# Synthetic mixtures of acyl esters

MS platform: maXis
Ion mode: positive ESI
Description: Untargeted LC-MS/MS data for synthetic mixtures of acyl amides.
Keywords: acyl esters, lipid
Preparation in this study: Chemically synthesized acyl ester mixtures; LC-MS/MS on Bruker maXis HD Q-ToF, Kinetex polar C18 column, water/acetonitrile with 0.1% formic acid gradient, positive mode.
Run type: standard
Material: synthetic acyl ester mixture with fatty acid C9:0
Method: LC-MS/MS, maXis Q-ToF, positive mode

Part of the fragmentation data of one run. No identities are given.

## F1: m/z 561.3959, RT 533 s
m/z 561.3975 / 999, 559.3902 / 89, 559.4611 / 45, 279.1593 / 34, 291.1571 / 28, 307.1541 / 27, 559.3027 / 27

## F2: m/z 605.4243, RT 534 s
m/z 605.4246 / 999, 603.4077 / 107, 251.1235 / 38

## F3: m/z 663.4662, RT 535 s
m/z 663.4677 / 999, 661.5448 / 274, 660.5554 / 144, 195.1767 / 83, 661.4818 / 72, 177.1620 / 67, 661.3605 / 61, 361.1591 / 53, 365.2038 / 51, 349.1216 / 50

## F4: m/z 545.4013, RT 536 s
m/z 545.4024 / 999, 195.1005 / 48, 255.1227 / 37

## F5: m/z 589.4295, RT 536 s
m/z 589.4294 / 999, 587.4099 / 58, 255.1144 / 41, 267.1223 / 36

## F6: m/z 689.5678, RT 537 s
m/z 689.5677 / 999, 687.5515 / 617, 421.3272 / 259, 529.4233 / 181, 435.3435 / 128, 393.2974 / 118, 530.4217 / 58, 422.3319 / 41, 461.3618 / 38, 436.3520 / 34, 394.2982 / 28

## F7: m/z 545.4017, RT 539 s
m/z 545.4013 / 999, 543.3984 / 44, 237.1132 / 42, 543.3243 / 32, 543.4548 / 31

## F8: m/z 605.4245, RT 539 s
m/z 605.4225 / 999, 603.4085 / 147, 209.0797 / 52

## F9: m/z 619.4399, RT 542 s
m/z 619.4382 / 999, 540.0065 / 117, 558.0178 / 45, 197.0787 / 42, 617.4281 / 39, 475.9809 / 38, 329.1602 / 37, 393.9683 / 34, 237.1089 / 33

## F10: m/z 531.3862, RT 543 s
m/z 531.3875 / 999, 529.3677 / 28, 529.4130 / 27, 211.0876 / 23, 195.0951 / 19

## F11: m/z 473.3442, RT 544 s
m/z 473.3438 / 999, 181.0832 / 53, 209.0771 / 50, 165.0458 / 35

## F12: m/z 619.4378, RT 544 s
m/z 619.4396 / 999, 540.0037 / 78, 558.0137 / 64, 617.4482 / 49, 477.9886 / 43, 617.2889 / 41, 415.9702 / 38, 617.3669 / 32, 393.9731 / 32, 331.9536 / 30, 221.1094 / 29

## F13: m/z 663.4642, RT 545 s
m/z 661.5385 / 999, 663.4670 / 887, 407.3153 / 125, 661.4503 / 61

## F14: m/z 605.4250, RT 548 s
m/z 605.4230 / 999, 603.4012 / 111, 603.3000 / 40

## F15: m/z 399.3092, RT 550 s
m/z 399.3080 / 999, 397.2009 / 32

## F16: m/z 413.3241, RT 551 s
m/z 413.3227 / 999, 297.1265 / 57

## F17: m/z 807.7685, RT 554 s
m/z 807.7681 / 999, 805.6497 / 52, 181.0821 / 19, 255.1207 / 19, 649.5009 / 16, 309.1365 / 15

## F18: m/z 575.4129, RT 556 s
m/z 575.4124 / 999, 251.1258 / 34, 573.4243 / 27, 237.1142 / 20, 329.1607 / 20, 277.1419 / 17, 573.3716 / 17

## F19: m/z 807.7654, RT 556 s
m/z 807.7659 / 999, 237.1122 / 32, 805.5649 / 21, 181.0843 / 18, 255.1238 / 15

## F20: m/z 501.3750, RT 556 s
m/z 501.3780 / 999, 211.0924 / 57, 183.0618 / 52, 295.1498 / 41, 305.1575 / 41, 197.0759 / 38, 267.1202 / 36, 445.2699 / 35, 163.0661 / 33

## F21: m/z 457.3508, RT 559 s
m/z 457.3488 / 999, 267.1221 / 60, 193.0837 / 57, 255.1181 / 50, 251.0865 / 49, 183.0637 / 37

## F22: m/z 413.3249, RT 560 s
m/z 413.3255 / 999, 209.0787 / 139, 181.0862 / 62, 163.0757 / 60

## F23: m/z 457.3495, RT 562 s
m/z 457.3492 / 999, 237.1114 / 71, 239.0922 / 58, 209.0775 / 57, 360.1111 / 52

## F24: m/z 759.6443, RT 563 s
m/z 759.6495 / 999, 435.3420 / 171, 421.3230 / 79, 615.5257 / 78, 616.5281 / 70, 673.6114 / 63, 436.3500 / 56, 756.6727 / 43, 181.0811 / 41, 183.0647 / 38, 757.6284 / 37, 295.1509 / 34, 717.5888 / 34, 237.1117 / 31, 329.1544 / 30, 437.3488 / 30

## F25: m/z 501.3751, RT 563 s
m/z 501.3752 / 999, 181.0833 / 68, 369.1890 / 37, 293.1401 / 36, 179.0660 / 35, 197.0775 / 34

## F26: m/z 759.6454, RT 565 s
m/z 759.6440 / 999, 435.3433 / 356, 615.5299 / 97, 436.3472 / 69, 197.0788 / 63, 603.5049 / 60, 616.5307 / 51, 421.3185 / 41, 181.0840 / 38, 756.6880 / 37

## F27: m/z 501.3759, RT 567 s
m/z 501.3752 / 999, 255.1178 / 41, 181.0487 / 38, 237.1116 / 32, 499.3628 / 32, 251.1257 / 28, 319.1318 / 28

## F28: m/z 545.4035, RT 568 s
m/z 545.4017 / 999, 223.0947 / 45, 195.0989 / 36, 181.0882 / 32

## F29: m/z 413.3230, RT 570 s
m/z 413.3244 / 999, 411.3155 / 74, 193.0789 / 50, 195.0992 / 47

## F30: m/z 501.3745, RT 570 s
m/z 501.3769 / 999, 181.0862 / 55, 179.0648 / 33, 197.0795 / 29, 255.1258 / 28

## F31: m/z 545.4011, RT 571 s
m/z 545.4012 / 999, 543.3954 / 32, 321.1650 / 25

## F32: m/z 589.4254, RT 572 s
m/z 589.4274 / 999, 587.5469 / 201, 323.1480 / 52, 529.4173 / 36

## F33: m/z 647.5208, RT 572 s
m/z 647.5217 / 999, 519.4398 / 52, 520.4445 / 17, 329.1658 / 9, 645.4315 / 9

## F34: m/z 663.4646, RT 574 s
m/z 663.4628 / 999, 661.5386 / 518, 661.4713 / 82

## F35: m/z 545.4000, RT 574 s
m/z 545.3998 / 999, 542.3975 / 34

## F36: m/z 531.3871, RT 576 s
m/z 531.3869 / 999, 529.3805 / 43, 529.3495 / 30, 193.0836 / 18, 529.2535 / 18

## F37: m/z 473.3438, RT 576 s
m/z 473.3463 / 999, 471.3294 / 164, 197.0768 / 45

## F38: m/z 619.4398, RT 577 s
m/z 619.4383 / 999, 540.0117 / 92, 617.4041 / 41, 311.1539 / 37, 393.9752 / 37, 477.9832 / 31, 293.1042 / 28, 277.1796 / 25, 265.1028 / 25

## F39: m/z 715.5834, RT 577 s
m/z 715.5847 / 999, 557.4528 / 192, 435.3431 / 126, 379.2838 / 92, 393.2991 / 73, 558.4639 / 60, 461.3595 / 40, 436.3567 / 38, 255.1199 / 27, 559.4746 / 26, 369.1832 / 23, 181.0832 / 23, 713.5895 / 21, 409.1839 / 19, 385.1813 / 19, 713.5394 / 19

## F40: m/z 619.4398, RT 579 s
m/z 619.4379 / 999, 237.1095 / 56, 540.0015 / 56, 477.9862 / 52, 617.4249 / 50, 329.1591 / 46, 179.0677 / 38, 277.1431 / 29, 321.1679 / 29, 223.0900 / 29, 557.9990 / 28, 181.0836 / 28, 311.1459 / 27, 338.3482 / 27, 281.1396 / 26, 253.1430 / 25

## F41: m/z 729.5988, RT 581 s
m/z 729.6014 / 999, 435.3452 / 204, 421.3309 / 79, 571.4637 / 74, 572.4736 / 46, 436.3484 / 39, 197.0774 / 26, 422.3242 / 21, 685.4417 / 21, 329.1557 / 17, 253.1104 / 17, 151.0718 / 16, 726.6761 / 16, 309.1289 / 15

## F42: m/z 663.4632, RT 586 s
m/z 663.4667 / 999, 661.5406 / 165, 661.4540 / 84, 351.1846 / 40, 209.0792 / 39

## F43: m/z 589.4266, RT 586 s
m/z 589.4266 / 999, 587.4764 / 50, 251.1240 / 40

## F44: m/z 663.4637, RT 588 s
m/z 663.4645 / 999, 661.5412 / 152, 661.3553 / 52, 337.1609 / 50, 661.4685 / 50, 237.1082 / 42, 193.0919 / 39, 181.0810 / 37, 163.0740 / 35

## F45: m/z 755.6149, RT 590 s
m/z 755.6143 / 999, 461.3607 / 330, 597.4836 / 176, 598.4857 / 70, 462.3690 / 65, 752.5141 / 34, 599.4965 / 32, 317.2437 / 31, 181.0814 / 24, 297.1248 / 24, 463.3765 / 23, 527.4105 / 23, 303.2251 / 23, 753.6432 / 22, 385.1810 / 21, 367.1837 / 21

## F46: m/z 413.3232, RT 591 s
m/z 413.3253 / 999, 179.0704 / 46

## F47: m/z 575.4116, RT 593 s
m/z 575.4126 / 999, 573.3309 / 38, 573.3962 / 38, 255.1218 / 30, 329.1572 / 24, 253.1045 / 23, 197.0783 / 20, 207.0966 / 20

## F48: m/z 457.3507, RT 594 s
m/z 457.3507 / 999, 325.1644 / 68, 197.0733 / 47, 223.0918 / 47, 293.1341 / 35

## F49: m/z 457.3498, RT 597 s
m/z 457.3510 / 999, 181.0820 / 92, 255.1181 / 44

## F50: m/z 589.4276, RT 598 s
m/z 589.4297 / 999, 197.1191 / 42, 255.1224 / 35, 323.1445 / 34, 587.4111 / 32

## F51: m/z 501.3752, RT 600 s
m/z 501.3757 / 999, 181.0859 / 51, 197.0756 / 43, 309.1360 / 28, 183.0601 / 27

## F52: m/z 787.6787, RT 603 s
m/z 787.6771 / 999, 437.4459 / 281, 420.4225 / 263, 643.5659 / 181, 785.7838 / 162, 449.3555 / 157, 438.4528 / 123, 450.3616 / 67, 644.5676 / 57, 785.7255 / 45, 195.0974 / 41, 421.4150 / 39, 253.1363 / 30

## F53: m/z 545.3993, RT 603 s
m/z 545.4012 / 999, 223.0972 / 44, 254.1463 / 42

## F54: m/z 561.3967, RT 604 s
m/z 561.3990 / 999, 559.4148 / 54, 391.2240 / 32, 559.3126 / 31, 249.1039 / 27

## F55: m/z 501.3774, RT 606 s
m/z 501.3757 / 999, 181.0866 / 36, 293.1337 / 35, 251.1219 / 29

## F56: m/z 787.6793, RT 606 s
m/z 787.6777 / 999, 437.4443 / 240, 449.3593 / 216, 785.7816 / 166, 420.4210 / 164, 643.5577 / 126, 450.3687 / 55, 785.4588 / 55, 438.4485 / 51, 255.1181 / 50, 644.5624 / 48, 253.1112 / 44

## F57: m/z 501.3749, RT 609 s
m/z 501.3762 / 999, 197.0763 / 73, 195.0957 / 33, 305.1564 / 33

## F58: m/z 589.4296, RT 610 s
m/z 589.4282 / 999, 195.0970 / 38, 587.3945 / 36, 181.0763 / 36, 587.3574 / 35

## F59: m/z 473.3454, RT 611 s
m/z 473.3462 / 999, 471.3324 / 62, 375.2555 / 35, 251.0875 / 33, 275.1629 / 33

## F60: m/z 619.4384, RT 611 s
m/z 619.4410 / 999, 209.0777 / 56, 617.4884 / 47, 540.0193 / 40, 477.9915 / 38, 563.3583 / 31, 617.3859 / 30, 617.3420 / 28, 239.1256 / 27, 323.1501 / 27, 193.0852 / 26

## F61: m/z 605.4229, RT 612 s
m/z 605.4232 / 999, 603.4015 / 107, 603.5554 / 63, 602.5464 / 50, 181.0866 / 48

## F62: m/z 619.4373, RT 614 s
m/z 619.4395 / 999, 540.0041 / 83, 617.4471 / 47, 211.0982 / 40, 277.1410 / 39, 309.1711 / 31

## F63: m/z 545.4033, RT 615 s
m/z 545.4023 / 999, 543.3932 / 35, 209.0814 / 35

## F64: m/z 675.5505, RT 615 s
m/z 675.5526 / 999, 407.3134 / 60, 329.1547 / 33, 673.5720 / 24, 330.1530 / 23, 253.1021 / 20

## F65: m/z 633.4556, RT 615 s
m/z 633.4539 / 999, 631.4930 / 80, 193.0838 / 79, 195.0971 / 59, 631.4196 / 55, 363.2890 / 46, 419.1996 / 46, 197.0775 / 45

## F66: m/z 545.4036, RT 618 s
m/z 545.4041 / 999, 195.1046 / 44, 305.1354 / 38, 543.3769 / 32, 298.3469 / 31

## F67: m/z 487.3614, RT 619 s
m/z 487.3618 / 999, 485.3401 / 21, 485.3822 / 18

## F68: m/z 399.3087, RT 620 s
m/z 399.3088 / 999, 181.0857 / 40

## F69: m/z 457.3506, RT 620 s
m/z 457.3513 / 999, 181.0842 / 52, 381.1870 / 41

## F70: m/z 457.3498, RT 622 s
m/z 457.3488 / 999, 237.1102 / 59, 209.0801 / 43, 197.0803 / 42, 183.0611 / 41, 181.0799 / 39

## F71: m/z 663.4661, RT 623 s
m/z 663.4689 / 999, 660.5909 / 82, 661.5060 / 52, 377.1858 / 50, 197.0815 / 48, 195.0972 / 43, 661.4456 / 42, 309.1334 / 40

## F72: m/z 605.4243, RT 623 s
m/z 605.4227 / 999, 603.4072 / 128, 603.5213 / 63, 181.0811 / 60, 329.1560 / 53, 279.1200 / 47

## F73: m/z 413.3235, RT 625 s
m/z 413.3248 / 999, 181.0830 / 90, 283.1147 / 46

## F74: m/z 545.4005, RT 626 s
m/z 545.4020 / 999, 195.0986 / 51, 209.0763 / 42, 543.3190 / 38, 167.0681 / 29
